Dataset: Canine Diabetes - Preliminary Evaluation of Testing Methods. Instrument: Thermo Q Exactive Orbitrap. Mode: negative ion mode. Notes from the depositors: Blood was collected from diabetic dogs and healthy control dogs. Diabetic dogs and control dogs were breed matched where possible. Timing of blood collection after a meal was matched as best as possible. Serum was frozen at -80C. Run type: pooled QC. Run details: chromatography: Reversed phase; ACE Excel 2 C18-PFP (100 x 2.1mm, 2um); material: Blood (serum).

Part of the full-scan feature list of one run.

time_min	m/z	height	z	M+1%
0.65	371.0553	7.8e4	-	-
0.65	248.9603	7.6e4	-	-
0.65	732.0545	6.4e4	-	-
0.65	700.6106	6.0e4	-	-
0.65	872.1247	5.8e4	1	81
0.65	734.6027	5.3e4	-	-
0.65	415.0398	5.1e4	-	-
0.65	856.1489	5.1e4	-	-
0.65	682.5900	4.5e4	-	-
0.65	114.9894	4.5e4	-	-
0.65	524.0010	4.5e4	-	-
0.65	837.0839	3.8e4	-	-
0.65	742.0894	3.8e4	-	-
0.65	592.9892	3.5e4	-	-
0.66	596.0809	2.6e5	-	-
0.66	613.0560	2.5e5	-	-
0.66	580.1075	2.5e5	-	-
0.66	633.1225	2.2e5	1	15
0.66	701.1107	2.0e5	-	-
0.66	560.0410	2.0e5	-	-
0.66	665.0693	1.8e5	-	-
0.66	648.0947	1.7e5	-	-
0.66	475.0711	1.6e5	-	-
0.66	456.0155	1.6e5	-	-
0.66	525.0029	1.5e5	-	-
0.66	407.0924	1.5e5	-	-
0.66	565.1352	1.5e5	-	-
0.66	632.1211	1.5e5	-	-
0.66	459.1020	1.4e5	-	-
0.66	753.1239	1.1e5	-	-
0.66	685.1372	1.1e5	-	-
0.66	664.0681	1.1e5	-	-
0.66	422.0506	1.1e5	-	-
0.66	629.0292	1.1e5	-	-
0.66	319.0395	1.0e5	-	-
0.66	752.1227	1.0e5	2	61
0.66	684.1346	9.5e4	-	-
0.66	681.0417	9.3e4	-	-
0.66	769.0968	9.2e4	-	-
0.66	128.9597	9.0e4	-	-
